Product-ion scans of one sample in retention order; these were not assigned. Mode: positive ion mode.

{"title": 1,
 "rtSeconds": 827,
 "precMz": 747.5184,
 "ions": {"95.087": 5, "109.102": 10, "119.087": 7, "121.103": 20, "131.085": 6, "133.102": 13, "135.118": 16, "145.104": 11, "147.117": 12, "149.134": 15, "159.119": 12, "161.131": 6, "171.119": 11, "173.134": 13, "175.149": 7, "184.075": 15, "185.137": 5, "189.129": 7, "189.164": 8, "213.163": 8, "215.181": 16, "233.192": 14, "241.189": 5, "243.213": 7, "259.210": 14, "261.223": 22, "307.228": 100, "308.230": 17, "333.243": 9, "335.259": 55, "336.263": 12, "337.275": 8, "369.241": 6, "567.437": 11, "585.452": 29, "586.454": 8}}

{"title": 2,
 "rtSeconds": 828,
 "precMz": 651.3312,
 "ions": {"107.086": 1, "459.224": 7, "460.226": 3, "472.227": 2, "473.227": 4, "485.231": 2, "486.203": 4, "487.250": 1, "503.236": 2, "504.246": 3, "513.228": 3, "514.230": 2, "515.242": 4, "531.232": 2, "545.248": 2, "546.253": 2, "549.287": 6, "550.283": 2, "559.192": 3, "559.270": 100, "560.168": 1, "560.272": 34, "561.280": 9, "577.279": 8, "578.280": 4, "587.266": 28, "588.260": 7, "589.263": 2, "590.270": 2, "591.260": 2, "591.302": 5, "592.294": 2, "605.289": 2, "619.291": 70, "620.296": 28, "621.301": 6}}

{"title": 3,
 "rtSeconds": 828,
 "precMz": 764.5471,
 "ions": {"109.105": 2, "121.103": 4, "131.083": 2, "133.103": 2, "135.117": 4, "137.133": 1, "145.103": 2, "147.116": 2, "149.133": 4, "159.119": 2, "161.135": 1, "173.131": 2, "175.150": 2, "184.074": 100, "185.077": 19, "186.077": 6, "187.151": 2, "213.161": 1, "215.179": 6, "231.178": 2, "233.194": 6, "259.204": 2, "261.222": 4, "307.160": 2, "307.228": 36, "308.233": 8, "309.243": 3, "335.259": 32, "336.261": 9, "337.270": 2, "491.268": 3, "567.445": 4, "568.442": 3, "585.447": 2, "653.478": 2, "761.590": 4}}

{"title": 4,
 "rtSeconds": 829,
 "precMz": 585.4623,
 "ions": {"95.087": 64, "105.071": 43, "107.087": 50, "109.103": 63, "119.086": 56, "121.103": 84, "123.118": 41, "131.087": 47, "133.102": 97, "135.118": 98, "145.103": 68, "147.119": 100, "149.134": 68, "159.118": 74, "161.135": 79, "163.150": 38, "171.119": 39, "173.134": 90, "175.150": 57, "185.134": 43, "187.149": 58, "189.165": 41, "201.166": 48, "213.163": 48, "215.181": 65, "231.175": 43, "233.191": 45, "259.206": 42, "261.222": 67, "307.228": 91, "309.243": 35, "335.259": 99, "493.405": 58, "511.415": 37, "567.442": 96, "568.443": 38}}

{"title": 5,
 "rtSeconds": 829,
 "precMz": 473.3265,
 "ions": {"147.118": 3, "249.067": 28, "250.076": 3, "305.087": 3, "305.131": 59, "306.134": 11, "361.193": 100, "362.198": 25, "363.196": 5, "417.253": 9, "418.254": 5, "473.333": 2}}

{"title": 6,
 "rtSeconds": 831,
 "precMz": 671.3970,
 "ions": {"286.025": 18, "287.029": 5, "288.013": 5, "291.162": 5, "296.118": 7, "308.298": 100, "309.299": 21, "318.057": 22, "320.050": 6, "335.230": 8, "364.099": 11, "407.141": 5, "668.531": 5, "669.464": 19}}

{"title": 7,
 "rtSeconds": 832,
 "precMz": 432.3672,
 "ions": {"135.078": 5, "137.048": 3, "138.085": 3, "149.097": 3, "151.040": 5, "151.078": 24, "152.085": 12, "159.099": 3, "163.013": 4, "163.117": 3, "164.086": 25, "173.100": 14, "175.116": 3, "176.086": 4, "177.093": 7, "186.107": 3, "189.094": 13, "189.131": 3, "190.103": 6, "191.109": 100, "192.114": 5, "193.117": 5, "203.106": 5, "205.124": 9, "219.140": 3, "231.145": 4}}

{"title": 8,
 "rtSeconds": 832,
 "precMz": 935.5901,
 "ions": {"95.088": 15, "305.977": 16, "307.223": 19, "313.268": 16, "491.260": 24, "519.283": 24, "572.464": 14, "657.348": 84, "659.359": 21, "681.347": 55, "769.487": 100, "770.489": 25, "933.182": 37}}

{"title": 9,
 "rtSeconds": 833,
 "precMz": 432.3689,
 "ions": {"109.104": 1, "123.081": 3, "135.082": 4, "137.135": 2, "138.069": 1, "150.069": 2, "151.077": 29, "152.082": 12, "163.075": 4, "163.114": 2, "164.085": 24, "164.114": 1, "165.064": 1, "165.088": 3, "173.097": 3, "176.083": 2, "177.091": 7, "183.120": 1, "188.084": 1, "189.093": 15, "189.130": 1, "190.098": 2, "191.108": 100, "192.113": 13, "194.997": 1, "203.108": 3, "204.113": 1, "205.127": 5, "217.123": 2, "218.133": 1, "231.136": 2, "295.302": 2, "399.326": 1}}

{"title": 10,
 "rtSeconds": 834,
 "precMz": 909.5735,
 "ions": {"215.182": 10, "303.990": 7, "307.236": 13, "308.237": 8, "313.276": 18, "347.099": 8, "365.106": 10, "491.258": 11, "492.265": 7, "497.299": 11, "653.315": 100, "654.323": 10, "659.359": 35, "747.503": 16, "769.431": 8, "769.482": 42, "770.480": 16}}

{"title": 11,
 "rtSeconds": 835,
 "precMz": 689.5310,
 "ions": {"169.027": 23, "199.025": 23, "205.152": 23, "261.220": 33, "263.242": 23, "294.236": 27, "325.240": 21, "575.455": 29, "575.505": 100, "576.504": 33}}

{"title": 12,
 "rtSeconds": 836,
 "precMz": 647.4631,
 "ions": {"107.095": 6, "277.187": 6, "335.184": 100, "336.189": 13, "337.192": 11, "391.213": 43, "392.216": 13, "644.519": 6, "645.496": 31}}

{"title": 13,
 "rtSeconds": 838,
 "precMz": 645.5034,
 "ions": {"133.104": 100, "391.203": 98, "519.408": 97}}

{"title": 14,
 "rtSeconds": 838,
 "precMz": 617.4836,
 "ions": {"93.075": 7, "125.993": 10, "204.978": 10, "207.991": 8, "226.974": 8, "246.920": 8, "274.929": 7, "288.928": 7, "289.945": 16, "290.927": 16, "292.927": 12, "309.955": 6, "329.956": 13, "331.960": 13, "335.220": 35, "336.223": 14, "337.231": 8, "339.252": 16, "349.965": 8, "351.951": 6, "353.962": 8, "371.971": 6, "373.965": 9, "391.899": 7, "393.966": 30, "395.965": 7, "413.978": 15, "415.975": 22, "455.994": 13, "475.990": 21, "477.931": 9, "477.994": 66, "540.001": 100, "558.014": 34, "561.275": 16, "602.300": 6}}

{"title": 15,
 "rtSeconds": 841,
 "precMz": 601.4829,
 "ions": {"109.102": 80, "233.119": 84, "599.459": 100}}

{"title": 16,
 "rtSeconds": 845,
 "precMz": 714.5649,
 "ions": {"107.085": 2, "121.104": 2, "133.101": 1, "135.120": 1, "184.074": 3, "233.229": 5, "245.229": 4, "250.254": 10, "251.258": 1, "254.248": 3, "262.254": 100, "263.257": 18, "264.265": 2, "272.258": 3, "273.269": 1, "280.264": 15, "281.267": 3, "504.474": 3, "505.484": 1, "516.477": 11, "517.482": 4, "518.492": 4, "519.495": 1, "534.489": 8, "535.488": 3, "696.547": 2}}

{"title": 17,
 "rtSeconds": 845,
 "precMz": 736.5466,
 "ions": {"107.088": 7, "131.091": 6, "134.981": 12, "173.120": 7, "179.068": 7, "184.074": 100, "185.074": 10, "193.087": 7, "265.276": 6, "282.282": 16, "283.293": 9, "300.292": 8, "304.268": 7, "375.247": 7, "431.345": 6, "482.318": 10, "554.524": 18, "557.529": 7, "589.425": 8, "599.503": 10, "621.488": 15, "622.482": 8, "627.464": 27, "628.454": 6, "733.484": 12, "734.477": 11, "734.571": 11}}

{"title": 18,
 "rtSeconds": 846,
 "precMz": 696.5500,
 "ions": {"107.087": 5, "121.099": 5, "124.086": 3, "136.109": 3, "149.160": 3, "169.025": 3, "219.196": 3, "233.223": 6, "245.230": 5, "250.249": 9, "251.250": 7, "261.223": 4, "262.207": 3, "262.253": 100, "263.260": 26, "272.260": 11, "279.133": 4, "280.265": 11, "282.280": 4, "311.276": 3, "338.309": 3, "504.474": 5, "516.481": 11, "517.481": 6, "518.493": 5, "522.494": 3, "534.480": 3, "552.536": 12, "553.530": 7, "571.472": 10, "572.436": 4, "573.487": 6, "622.045": 5}}

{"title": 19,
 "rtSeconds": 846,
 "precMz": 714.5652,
 "ions": {"121.102": 1, "133.102": 1, "135.118": 1, "233.226": 4, "245.227": 4, "250.254": 11, "251.257": 2, "254.249": 2, "262.254": 100, "263.257": 19, "264.262": 2, "272.259": 5, "280.265": 13, "281.268": 2, "504.477": 3, "505.486": 1, "516.477": 13, "517.482": 5, "518.490": 4, "519.497": 1, "534.488": 9, "535.490": 3, "696.540": 3, "697.545": 1}}

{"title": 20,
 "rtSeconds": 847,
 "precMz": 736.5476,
 "ions": {"184.075": 100, "282.284": 29, "482.309": 36, "554.512": 32, "572.529": 18, "574.470": 21, "627.458": 28}}

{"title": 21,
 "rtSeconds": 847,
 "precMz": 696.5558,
 "ions": {"85.027": 1, "107.085": 2, "121.103": 4, "133.102": 1, "135.114": 2, "151.147": 1, "163.155": 1, "233.229": 3, "237.219": 2, "245.229": 3, "246.232": 1, "250.257": 9, "251.260": 3, "262.254": 100, "263.259": 17, "264.239": 1, "264.264": 3, "272.257": 5, "273.264": 1, "280.267": 10, "281.271": 2, "414.207": 1, "437.210": 1, "442.310": 2, "504.482": 2, "505.476": 1, "516.478": 12, "517.479": 4, "518.493": 4, "519.500": 2, "534.492": 3, "553.545": 4, "571.474": 3, "572.469": 1, "573.495": 1, "622.044": 4}}

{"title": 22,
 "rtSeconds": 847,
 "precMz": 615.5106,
 "ions": {"91.058": 15, "107.088": 23, "109.103": 35, "121.103": 25, "123.121": 32, "133.103": 37, "135.114": 40, "137.135": 15, "139.111": 18, "143.086": 14, "145.102": 23, "149.137": 26, "161.130": 25, "173.133": 20, "175.152": 22, "187.148": 19, "189.163": 38, "207.213": 20, "229.202": 21, "233.153": 16, "233.232": 19, "237.175": 14, "241.180": 22, "243.212": 15, "259.208": 23, "261.225": 30, "263.240": 28, "335.258": 44, "336.261": 19, "337.275": 100, "338.284": 16, "343.306": 15, "541.465": 22, "542.462": 22, "597.486": 51, "598.492": 20}}

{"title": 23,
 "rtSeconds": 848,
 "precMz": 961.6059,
 "ions": {"311.237": 7, "335.257": 9, "337.275": 16, "347.081": 9, "519.290": 16, "681.344": 97, "682.345": 42, "683.262": 8, "683.366": 100, "684.361": 49, "685.356": 7, "736.544": 17, "737.542": 12, "799.536": 27, "800.557": 10}}

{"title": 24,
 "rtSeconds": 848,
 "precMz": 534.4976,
 "ions": {"93.072": 6, "109.102": 6, "133.099": 5, "209.192": 3, "250.256": 19, "251.256": 5, "262.254": 100, "263.265": 12, "272.256": 6, "280.263": 17, "281.062": 4, "281.283": 4, "282.285": 9, "463.282": 3}}

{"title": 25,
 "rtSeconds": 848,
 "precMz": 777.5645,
 "ions": {"93.072": 20, "105.071": 9, "121.100": 13, "133.101": 9, "135.121": 8, "137.133": 10, "145.102": 11, "159.118": 13, "161.135": 15, "163.152": 11, "173.139": 13, "175.132": 9, "179.141": 8, "184.073": 46, "185.138": 13, "201.171": 12, "233.168": 8, "243.210": 9, "259.213": 9, "261.219": 20, "263.236": 18, "297.222": 8, "303.234": 14, "315.234": 14, "327.230": 10, "335.260": 88, "336.260": 21, "337.273": 100, "338.280": 22, "339.285": 11, "372.253": 8, "597.486": 11, "615.494": 42, "616.491": 18, "617.513": 10, "653.471": 12}}

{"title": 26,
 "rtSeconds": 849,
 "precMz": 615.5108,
 "ions": {"95.088": 52, "105.073": 29, "107.087": 32, "109.101": 48, "119.086": 22, "121.103": 46, "133.103": 40, "135.117": 56, "145.101": 39, "147.117": 33, "149.135": 22, "159.116": 34, "161.133": 36, "163.152": 30, "173.133": 24, "175.149": 31, "177.162": 19, "182.051": 100, "187.149": 34, "196.067": 26, "205.197": 20, "233.228": 20, "243.214": 25, "250.117": 29, "259.207": 36, "261.225": 55, "262.227": 21, "291.236": 23, "301.258": 19, "335.258": 77, "337.274": 97, "541.462": 35, "544.331": 18, "597.487": 46, "598.488": 19, "613.395": 20}}

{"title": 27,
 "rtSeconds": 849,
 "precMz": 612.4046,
 "ions": {"93.072": 11, "95.084": 7, "97.101": 6, "107.085": 6, "119.088": 7, "121.103": 7, "123.117": 6, "137.131": 7, "145.100": 5, "147.120": 10, "149.133": 9, "159.118": 6, "161.135": 9, "173.133": 7, "182.052": 100, "183.054": 5, "187.147": 6, "194.051": 14, "196.068": 38, "231.216": 6, "250.112": 29, "251.116": 7, "259.201": 7, "261.224": 9, "263.237": 7, "265.174": 5, "335.266": 14, "337.275": 9, "496.299": 6, "541.471": 5, "544.331": 29, "545.328": 13, "546.322": 6, "556.329": 28, "557.340": 10, "597.485": 14}}

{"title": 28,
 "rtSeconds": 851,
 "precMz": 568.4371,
 "ions": {"105.071": 23, "119.087": 78, "121.102": 44, "123.080": 21, "131.087": 21, "133.103": 49, "143.086": 38, "145.103": 100, "146.108": 35, "157.100": 23, "158.110": 28, "159.119": 28, "169.101": 24, "171.119": 43, "172.128": 22, "173.133": 29, "175.150": 17, "183.119": 38, "185.133": 27, "186.141": 21, "187.150": 24, "189.134": 15, "195.116": 29, "196.128": 16, "197.134": 42, "199.148": 20, "208.123": 15, "209.135": 55, "211.150": 40, "217.161": 16, "223.151": 26, "225.165": 18, "235.150": 18, "241.192": 18, "311.297": 21, "338.262": 22}}

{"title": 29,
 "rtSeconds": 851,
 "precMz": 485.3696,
 "ions": {"136.975": 36, "171.080": 37, "200.202": 100, "228.234": 43, "283.212": 35, "283.264": 80, "483.381": 99}}

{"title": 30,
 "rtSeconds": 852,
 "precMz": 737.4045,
 "ions": {"108.047": 10, "115.061": 8, "164.106": 9, "167.079": 8, "173.113": 12, "184.075": 92, "275.206": 9, "286.025": 26, "288.033": 11, "311.242": 11, "314.280": 9, "318.057": 38, "327.289": 9, "335.240": 11, "342.280": 100, "343.280": 49, "344.287": 9, "346.079": 16, "375.249": 10, "482.314": 19, "510.282": 12, "550.421": 9, "563.307": 9, "575.472": 10, "609.446": 12, "627.450": 41, "705.362": 34, "706.349": 26, "707.359": 9}}

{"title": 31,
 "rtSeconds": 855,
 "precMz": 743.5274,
 "ions": {"120.095": 6, "125.000": 7, "133.084": 7, "184.073": 100, "223.081": 8, "228.054": 5, "250.255": 5, "262.251": 55, "263.260": 22, "273.273": 8, "280.262": 9, "354.192": 9, "355.200": 5, "356.214": 5, "414.218": 10, "415.214": 8, "416.209": 24, "424.236": 11, "426.215": 7, "428.218": 6, "516.480": 8, "534.494": 9, "535.497": 7, "591.427": 5, "601.524": 8, "609.424": 11, "629.468": 9, "668.363": 5, "739.543": 7, "740.534": 8, "741.504": 8}}

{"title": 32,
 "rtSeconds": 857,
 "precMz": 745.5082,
 "ions": {"121.108": 4, "145.101": 8, "184.076": 100, "185.075": 7, "250.256": 6, "261.232": 5, "262.252": 8, "306.319": 5, "307.222": 5, "430.299": 5, "491.258": 42, "492.265": 9, "495.295": 18, "496.289": 6, "550.528": 11, "572.465": 4, "573.487": 5, "575.500": 7, "602.513": 7, "649.446": 5}}

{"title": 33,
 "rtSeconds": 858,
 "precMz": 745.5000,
 "ions": {"109.101": 8, "121.102": 7, "145.031": 4, "165.100": 4, "166.088": 4, "175.153": 4, "184.077": 100, "197.070": 4, "233.192": 7, "237.225": 6, "259.083": 4, "306.316": 5, "307.235": 8, "311.258": 10, "312.262": 6, "324.306": 5, "371.112": 4, "469.283": 7, "473.323": 7, "491.148": 5, "491.190": 4, "491.214": 6, "491.260": 79, "492.268": 24, "493.264": 5, "495.228": 5, "495.294": 47, "496.294": 16, "550.522": 14, "551.521": 6, "558.022": 4, "575.506": 6, "602.513": 4, "618.422": 4, "619.464": 4, "742.530": 5}}

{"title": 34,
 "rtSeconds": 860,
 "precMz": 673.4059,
 "ions": {"97.102": 5, "135.111": 5, "142.124": 7, "184.075": 14, "200.169": 8, "203.183": 9, "208.057": 6, "244.091": 7, "286.032": 7, "288.042": 6, "308.298": 100, "309.260": 5, "309.298": 19, "316.078": 5, "334.084": 15, "336.086": 6, "336.219": 5, "337.255": 6, "346.082": 6, "494.494": 7, "495.493": 5, "511.857": 9, "559.424": 5, "641.382": 10, "671.470": 14}}

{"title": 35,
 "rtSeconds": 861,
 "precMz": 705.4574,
 "ions": {"95.088": 2, "109.101": 3, "125.002": 3, "131.086": 4, "134.983": 17, "184.074": 100, "185.082": 4, "198.114": 2, "239.235": 2, "247.248": 2, "337.278": 2, "451.223": 4, "571.462": 5, "573.490": 8, "575.489": 2, "593.409": 3, "593.454": 16, "594.457": 3, "595.464": 9, "597.484": 3, "607.381": 3, "705.448": 6}}

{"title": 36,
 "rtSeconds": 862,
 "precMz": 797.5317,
 "ions": {"86.046": 12, "87.046": 12, "101.014": 10, "159.117": 11, "177.128": 14, "184.074": 100, "190.904": 13, "195.120": 11, "419.194": 10, "464.273": 10, "519.297": 16, "538.525": 38, "539.525": 12, "794.559": 12, "795.511": 41, "795.593": 16}}

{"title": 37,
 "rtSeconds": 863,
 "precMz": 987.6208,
 "ions": {"491.293": 59, "525.168": 56, "646.451": 58, "681.349": 100, "682.356": 76, "709.367": 61}}

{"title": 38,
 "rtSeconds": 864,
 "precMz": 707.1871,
 "ions": {"95.088": 8, "107.086": 6, "109.102": 7, "121.096": 8, "123.116": 6, "134.983": 78, "145.098": 9, "169.026": 8, "173.130": 5, "175.144": 6, "184.031": 8, "184.074": 100, "185.076": 7, "223.073": 12, "241.200": 7, "286.008": 10, "299.064": 6, "301.067": 8, "337.276": 10, "355.064": 7, "356.077": 11, "357.063": 10, "360.014": 8, "372.101": 8, "427.223": 7, "571.462": 8, "573.485": 10, "575.510": 13, "593.449": 25, "594.461": 7, "595.471": 19, "596.468": 7, "596.502": 6, "597.485": 30, "611.460": 6, "705.433": 12}}

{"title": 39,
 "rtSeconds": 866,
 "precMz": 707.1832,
 "ions": {"134.980": 41, "167.059": 46, "184.076": 100, "185.079": 20, "223.064": 58, "224.066": 25, "225.052": 43, "226.047": 24, "227.041": 21, "281.051": 18, "285.011": 29, "286.012": 51, "287.009": 41, "299.065": 53, "300.062": 43, "301.060": 58, "302.063": 23, "303.021": 16, "355.073": 76, "356.071": 69, "357.067": 77, "358.067": 37, "359.032": 48, "360.031": 37, "361.029": 77, "362.028": 20, "373.100": 25, "375.080": 25, "430.081": 21, "431.084": 25, "432.088": 20, "593.449": 27, "594.456": 27, "595.471": 36, "596.474": 24, "597.489": 47}}

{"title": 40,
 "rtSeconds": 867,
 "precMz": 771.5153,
 "ions": {"90.981": 7, "105.072": 8, "115.043": 6, "135.123": 5, "179.143": 7, "184.074": 95, "185.043": 9, "185.082": 7, "195.003": 6, "203.055": 5, "243.083": 6, "277.178": 7, "295.144": 5, "309.239": 16, "310.244": 9, "313.280": 12, "314.275": 6, "337.272": 5, "364.328": 8, "463.234": 5, "471.306": 5, "493.181": 5, "493.278": 100, "494.285": 30, "519.204": 5, "519.290": 41, "520.301": 15, "589.478": 9, "598.527": 6, "613.342": 6, "613.458": 10, "769.476": 6}}

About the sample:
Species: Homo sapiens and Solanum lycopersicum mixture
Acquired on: maXis
Study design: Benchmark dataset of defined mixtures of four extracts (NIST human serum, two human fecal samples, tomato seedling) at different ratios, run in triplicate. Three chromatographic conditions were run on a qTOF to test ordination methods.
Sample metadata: extract: 70/30 methanol/water, SPE Oasis HLB; serum percent: 20; material: mixture of human serum (NIST SRM 1950), human fecal extracts and tomato seedling extract
Study: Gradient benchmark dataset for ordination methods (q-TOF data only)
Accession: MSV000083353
